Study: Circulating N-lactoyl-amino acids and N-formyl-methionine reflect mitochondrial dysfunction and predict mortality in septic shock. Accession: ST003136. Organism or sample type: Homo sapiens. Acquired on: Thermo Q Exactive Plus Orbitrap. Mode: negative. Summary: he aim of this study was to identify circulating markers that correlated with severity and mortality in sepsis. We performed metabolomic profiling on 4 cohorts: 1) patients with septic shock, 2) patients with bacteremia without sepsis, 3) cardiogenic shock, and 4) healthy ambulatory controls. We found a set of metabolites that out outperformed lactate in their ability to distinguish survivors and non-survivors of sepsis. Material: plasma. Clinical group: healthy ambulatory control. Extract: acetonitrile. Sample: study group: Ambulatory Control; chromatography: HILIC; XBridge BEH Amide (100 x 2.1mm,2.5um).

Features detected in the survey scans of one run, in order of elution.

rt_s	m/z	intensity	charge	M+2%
155	232.925	9.3e4	-	-
155	171.066	8.8e4	-	-
155	319.192	7.6e4	-	-
155	247.059	7.3e4	-	-
155	228.932	7.0e4	-	-
155	200.986	6.7e4	-	-
155	285.008	6.0e4	-	-
155	295.112	5.8e4	-	-
155	389.092	5.8e4	-	-
155	193.051	5.2e4	-	-
155	169.087	5.1e4	-	-
155	471.243	5.1e4	-	-
155	201.077	5.0e4	-	-
155	261.044	4.8e4	-	-
155	116.035	4.8e4	-	-
155	185.082	4.5e4	-	-
155	179.035	4.5e4	-	-
155	186.114	4.4e4	-	-
155	187.038	4.2e4	-	-
155	229.072	4.1e4	-	-
155	114.056	4.0e4	-	-
155	156.999	4.0e4	-	-
155	149.082	3.9e4	-	-
155	236.057	3.8e4	-	-
155	314.928	3.7e4	-	-
155	190.051	3.6e4	-	-
155	196.025	3.6e4	-	-
155	302.948	3.6e4	-	-
155	96.985	3.5e4	-	-
155	224.093	3.5e4	-	-
155	77.970	3.4e4	-	-
155	247.045	3.3e4	-	-
155	198.991	3.2e4	-	-
155	283.192	3.2e4	-	-
155	135.012	3.1e4	-	-
155	128.072	3.0e4	-	-
155	537.251	3.0e4	-	-
155	137.987	2.9e4	-	-
155	78.967	2.8e4	-	-
155	80.012	2.7e4	-	-
156	103.004	7.2e5	1	-
156	232.029	4.6e5	1	-
156	154.947	3.2e5	-	-
156	192.067	3.1e5	1	-
156	117.929	2.9e5	-	-
156	204.971	2.7e5	-	-
156	95.981	2.1e5	-	-
156	293.176	2.1e5	1	-
156	265.108	1.1e5	-	-
156	202.109	1.1e5	-	-
156	204.913	1.1e5	-	-
156	170.082	1.0e5	-	-
156	172.098	8.9e4	-	-
156	102.020	8.2e4	-	-
156	154.051	8.0e4	-	-
156	286.974	7.1e4	-	-
156	262.955	7.1e4	-	-
156	197.093	6.8e4	-	-
156	162.960	6.7e4	-	-
156	187.098	6.5e4	-	-
156	514.284	6.2e4	-	-
156	112.004	6.1e4	-	-
156	156.001	5.9e4	-	-
156	186.077	5.9e4	-	-
156	183.066	5.8e4	-	-
156	116.063	5.7e4	-	-
156	489.141	5.6e4	-	-
156	415.159	5.4e4	-	-
156	286.917	5.2e4	-	-
156	168.067	5.0e4	-	-
156	227.093	4.9e4	-	-
156	125.900	4.9e4	-	-
156	197.994	4.7e4	-	-
156	241.120	4.5e4	-	-
156	276.943	4.5e4	-	-
156	179.071	4.3e4	-	-
156	242.104	4.3e4	-	-
156	244.906	4.2e4	-	-
156	112.015	4.1e4	-	-
156	301.002	4.1e4	-	-
156	142.996	4.1e4	-	-
156	192.958	4.1e4	-	-
156	237.062	4.0e4	-	-
156	220.887	4.0e4	-	-
156	167.108	3.1e4	-	-
156	109.030	2.9e4	-	-
157	113.025	7.1e5	1	-
157	127.999	4.8e5	-	-
157	170.997	4.0e5	-	-
157	131.035	3.8e5	-	-
157	143.035	2.5e5	-	-
157	71.014	1.7e5	-	-
157	114.934	1.6e5	-	-
157	194.906	1.3e5	-	-
157	188.939	1.2e5	-	-
157	367.104	1.2e5	-	-
157	158.950	1.2e5	-	-
157	101.007	1.2e5	-	-
157	100.986	1.2e5	-	-
157	115.945	1.1e5	-	-
157	164.978	1.1e5	-	-
157	182.032	1.1e5	-	-
157	175.061	1.1e5	-	-
157	189.113	9.7e4	-	-
157	473.146	9.5e4	-	-
157	156.955	9.2e4	-	-
157	74.024	8.9e4	-	-
157	100.988	8.7e4	-	-
157	161.082	8.6e4	-	-
157	180.034	7.2e4	-	-
157	223.020	6.8e4	-	-
157	122.976	6.3e4	-	-
157	166.051	6.3e4	-	-
157	199.007	6.1e4	-	-
157	216.034	5.7e4	-	-
157	265.144	5.4e4	-	-
157	530.310	5.1e4	-	-
157	99.926	4.8e4	-	-
157	214.145	4.6e4	-	-
157	122.968	4.6e4	-	-
157	180.952	4.5e4	-	-
157	245.093	4.4e4	-	-
157	313.120	4.0e4	-	-
157	328.985	3.7e4	-	-
157	285.207	3.5e4	-	-
157	120.038	3.4e4	-	-
157	497.276	3.4e4	-	-
157	275.024	3.2e4	-	-
157	127.015	3.2e4	-	-
157	227.005	3.0e4	-	-
157	184.062	3.0e4	-	-
157	126.020	2.9e4	-	-
157	313.079	2.8e4	-	-
157	126.056	2.8e4	-	-
157	229.966	2.7e4	-	-
159	118.041	5.8e5	-	-
159	149.028	4.4e5	1	-
159	136.052	2.5e5	-	-
159	570.342	1.1e5	-	-
159	154.062	1.1e5	-	-
159	149.046	1.1e5	-	-
159	166.984	9.5e4	-	-
159	161.056	8.6e4	-	-
159	470.289	7.4e4	-	-
159	213.078	5.6e4	-	-
159	310.935	5.2e4	-	-
159	121.033	4.7e4	-	-
159	122.025	4.6e4	-	-
159	135.030	4.5e4	-	-
159	105.019	4.2e4	-	-
159	499.291	4.0e4	-	-
159	158.046	3.7e4	-	-
159	413.180	3.3e4	-	-
159	102.056	3.3e4	-	-
159	103.022	3.2e4	-	-
159	297.171	3.1e4	-	-
159	425.231	2.9e4	-	-
160	208.935	1.3e5	-	-
160	183.061	1.2e5	-	-
160	137.036	1.1e5	-	-
160	89.043	9.9e4	-	-
160	173.004	4.5e4	-	-
160	274.977	3.4e4	-	-
160	304.086	3.3e4	-	-
160	271.077	3.0e4	-	-
161	213.017	7.1e5	1	34
161	96.970	2.9e5	-	-
161	194.004	1.5e5	-	-
161	190.994	1.3e5	-	-
161	151.993	7.6e4	-	-
161	90.010	7.0e4	-	-
161	148.983	6.1e4	-	-
161	210.932	6.0e4	-	-
161	99.046	4.9e4	-	-
161	243.082	4.5e4	-	-
161	274.087	4.3e4	-	-
161	108.030	3.8e4	-	-
161	277.986	3.7e4	-	-
161	217.965	3.7e4	-	-
161	204.978	3.5e4	-	-
161	89.035	3.1e4	-	-
162	219.037	6.7e5	-	-
162	221.035	2.3e5	-	-
162	197.032	1.1e5	-	-
162	268.067	5.2e4	-	-
162	234.048	4.7e4	-	-
162	155.007	4.2e4	-	-
162	125.900	4.1e4	-	-
162	214.955	3.9e4	-	-
162	282.020	2.7e4	-	-
164	209.068	5.6e5	1	-
164	221.999	1.3e5	-	-
164	117.051	9.6e4	-	-
164	140.047	8.1e4	-	-
164	228.028	5.5e4	-	-
164	265.057	4.3e4	-	-
164	117.050	4.1e4	-	-
164	245.231	3.7e4	-	-
164	180.926	3.6e4	-	-
164	117.013	3.5e4	-	-
